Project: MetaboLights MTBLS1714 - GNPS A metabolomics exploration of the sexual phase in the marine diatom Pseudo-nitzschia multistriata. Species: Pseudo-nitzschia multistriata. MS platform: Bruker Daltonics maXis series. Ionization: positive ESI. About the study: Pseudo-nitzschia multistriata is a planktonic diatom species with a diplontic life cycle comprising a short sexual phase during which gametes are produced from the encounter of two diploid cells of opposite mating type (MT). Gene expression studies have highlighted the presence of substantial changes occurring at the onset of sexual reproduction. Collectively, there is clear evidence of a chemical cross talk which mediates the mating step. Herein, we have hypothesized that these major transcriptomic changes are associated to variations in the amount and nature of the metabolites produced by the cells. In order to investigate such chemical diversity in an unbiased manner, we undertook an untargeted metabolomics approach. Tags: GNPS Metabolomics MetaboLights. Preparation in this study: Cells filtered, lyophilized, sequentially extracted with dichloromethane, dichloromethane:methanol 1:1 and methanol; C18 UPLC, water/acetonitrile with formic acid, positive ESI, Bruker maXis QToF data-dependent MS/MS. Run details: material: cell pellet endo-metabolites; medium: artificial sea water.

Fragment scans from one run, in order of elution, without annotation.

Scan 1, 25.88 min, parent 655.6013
Mass Intensity
653.585 0.11
655.601 1.00

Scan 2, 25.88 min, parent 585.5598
Mass Intensity
583.543 0.12
585.559 1.00

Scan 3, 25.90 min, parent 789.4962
Mass Intensity
431.188 0.10
433.238 0.12
434.246 0.07
445.203 0.20
446.209 0.13
447.216 0.08
459.218 0.12
460.226 0.18
461.233 0.17
789.496 1.00

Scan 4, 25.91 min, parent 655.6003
Mass Intensity
653.586 0.08
655.602 1.00

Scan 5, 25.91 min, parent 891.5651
Mass Intensity
459.218 0.33
460.223 0.56
461.227 0.34
474.237 0.33
575.266 0.45
576.270 1.00
577.272 0.83
612.259 0.32
613.265 0.38
889.572 0.33

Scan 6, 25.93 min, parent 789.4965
Mass Intensity
431.188 0.10
433.240 0.12
434.244 0.06
445.203 0.15
446.210 0.09
447.218 0.11
459.220 0.07
460.225 0.15
461.233 0.14
789.496 1.00

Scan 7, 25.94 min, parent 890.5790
Mass Intensity
459.219 0.49
460.223 0.59
461.229 0.27
473.234 0.30
474.238 0.36
575.266 0.68
576.270 1.00
577.272 0.26
870.563 0.22
888.569 0.32

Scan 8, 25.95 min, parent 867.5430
Mass Intensity
431.187 0.15
433.239 0.14
445.202 0.19
459.218 0.26
460.225 0.38
461.233 0.32
533.255 0.30
534.258 0.15
593.277 0.38
867.544 1.00

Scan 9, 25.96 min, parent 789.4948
Mass Intensity
431.187 0.15
433.239 0.17
445.203 0.16
446.209 0.15
447.217 0.11
459.218 0.11
460.225 0.20
461.234 0.17
505.224 0.10
789.496 1.00

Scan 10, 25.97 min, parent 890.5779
Mass Intensity
459.218 0.43
460.222 0.54
461.229 0.26
473.234 0.25
474.237 0.30
575.266 0.68
576.269 1.00
577.272 0.25
870.562 0.21
888.568 0.34

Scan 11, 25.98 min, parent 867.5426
Mass Intensity
433.239 0.16
445.203 0.20
446.210 0.17
447.217 0.18
459.218 0.27
460.226 0.44
461.233 0.32
533.255 0.33
593.277 0.36
867.543 1.00

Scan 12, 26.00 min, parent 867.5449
Mass Intensity
431.187 0.14
433.239 0.15
445.202 0.18
459.218 0.23
460.226 0.37
461.232 0.31
533.255 0.35
593.276 0.37
594.280 0.14
867.543 1.00

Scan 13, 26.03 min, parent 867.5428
Mass Intensity
433.238 0.15
445.202 0.18
446.209 0.16
459.218 0.23
460.225 0.39
461.232 0.30
505.223 0.15
533.255 0.31
593.276 0.36
867.543 1.00

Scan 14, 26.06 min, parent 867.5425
Mass Intensity
433.239 0.16
445.203 0.18
446.209 0.17
459.219 0.26
460.226 0.38
461.233 0.29
533.256 0.31
593.277 0.39
594.279 0.14
867.543 1.00

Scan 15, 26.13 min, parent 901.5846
Mass Intensity
473.199 0.30
473.233 0.14
474.202 0.13
487.213 0.23
487.252 0.13
561.250 0.18
622.279 0.13
623.286 0.74
624.290 0.26
901.585 1.00

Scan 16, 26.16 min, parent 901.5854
Mass Intensity
460.225 0.20
461.233 0.24
473.198 0.48
487.213 0.31
488.218 0.20
561.250 0.26
622.279 0.21
623.287 0.72
624.290 0.27
901.584 1.00

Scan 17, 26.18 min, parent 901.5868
Mass Intensity
460.225 0.13
461.232 0.14
473.199 0.26
487.213 0.23
487.249 0.13
561.252 0.19
622.281 0.14
623.287 0.69
624.291 0.32
901.585 1.00

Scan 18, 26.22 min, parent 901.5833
Mass Intensity
460.226 0.14
461.233 0.14
473.197 0.27
487.213 0.28
487.250 0.16
561.249 0.22
622.278 0.14
623.287 0.79
624.290 0.28
901.584 1.00

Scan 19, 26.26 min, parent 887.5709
Mass Intensity
431.188 0.11
433.239 0.14
445.204 0.14
446.209 0.09
447.219 0.12
459.219 0.18
460.226 0.22
461.233 0.22
505.224 0.09
887.570 1.00

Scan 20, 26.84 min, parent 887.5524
Mass Intensity
433.202 0.40
445.202 0.40
447.218 0.46
458.211 0.71
459.218 0.86
460.225 0.68
591.261 0.83
592.264 0.39
609.271 1.00
610.275 0.38

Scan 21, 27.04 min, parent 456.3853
Mass Intensity
93.070 0.10
149.060 0.15
190.087 0.72
191.091 0.06
456.385 1.00

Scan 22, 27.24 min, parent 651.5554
Mass Intensity
649.453 0.05
649.542 0.06
651.556 1.00

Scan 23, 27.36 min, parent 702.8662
Mass Intensity
90.977 0.38
158.965 0.10
226.952 1.00
227.956 0.03
228.956 0.02
294.939 0.09
362.927 0.21
430.915 0.10
566.891 0.01

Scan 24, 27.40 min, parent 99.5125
Mass Intensity
57.935 0.18
72.937 0.50
77.999 0.50
78.999 0.21
81.938 0.22
82.996 0.28
87.004 1.00
88.004 0.42
96.009 0.21
97.009 0.37

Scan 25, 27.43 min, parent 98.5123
Mass Intensity
55.934 0.10
72.937 0.36
77.999 0.41
78.999 0.10
81.938 0.22
82.997 0.16
87.004 1.00
88.004 0.18
96.010 0.15
97.010 0.12

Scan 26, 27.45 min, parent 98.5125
Mass Intensity
55.934 0.09
68.993 0.11
72.937 0.39
77.999 0.52
78.999 0.06
81.938 0.24
82.997 0.27
87.004 1.00
88.004 0.14
96.010 0.15

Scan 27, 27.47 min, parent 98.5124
Mass Intensity
68.994 0.10
72.937 0.25
77.999 0.59
78.999 0.06
81.938 0.15
82.997 0.30
86.006 0.06
87.004 1.00
88.005 0.09
96.010 0.14

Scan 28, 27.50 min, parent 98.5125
Mass Intensity
68.994 0.08
72.937 0.27
77.999 0.48
81.938 0.15
82.997 0.24
86.007 0.06
87.004 1.00
88.005 0.07
96.010 0.16
97.010 0.04

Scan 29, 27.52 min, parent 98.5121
Mass Intensity
68.994 0.09
72.937 0.27
77.999 0.56
81.937 0.16
82.997 0.27
86.007 0.05
87.004 1.00
88.005 0.06
96.010 0.15
97.000 0.06

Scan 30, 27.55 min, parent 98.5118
Mass Intensity
55.934 0.04
68.994 0.10
72.937 0.26
77.999 0.60
81.938 0.17
82.997 0.29
87.004 1.00
88.005 0.06
96.010 0.17
97.000 0.04

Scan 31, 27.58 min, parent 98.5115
Mass Intensity
55.935 0.05
68.994 0.09
72.937 0.26
77.999 0.48
81.938 0.17
82.997 0.22
86.006 0.04
87.004 1.00
88.004 0.06
96.009 0.15

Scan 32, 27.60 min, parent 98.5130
Mass Intensity
68.993 0.11
72.937 0.28
77.999 0.55
81.937 0.18
82.996 0.27
86.006 0.05
87.004 1.00
88.004 0.05
96.009 0.13
96.999 0.04

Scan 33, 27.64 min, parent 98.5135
Mass Intensity
68.993 0.07
72.937 0.25
77.999 0.46
81.937 0.18
82.996 0.24
87.004 1.00
88.004 0.06
96.009 0.18
97.000 0.04
97.010 0.04

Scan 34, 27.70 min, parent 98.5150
Mass Intensity
55.934 0.09
68.993 0.08
72.937 0.45
77.999 0.46
81.937 0.25
82.996 0.19
86.006 0.04
87.004 1.00
88.004 0.04
96.010 0.15

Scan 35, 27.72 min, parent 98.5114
Mass Intensity
55.934 0.12
68.993 0.08
72.937 0.52
77.999 0.53
81.937 0.24
82.997 0.25
87.004 1.00
88.005 0.05
90.948 0.05
96.009 0.21

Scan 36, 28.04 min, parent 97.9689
Mass Intensity
55.934 0.04
68.993 0.05
72.937 0.25
77.999 0.29
81.937 0.16
82.996 0.19
87.004 1.00
88.005 0.04
96.009 0.17
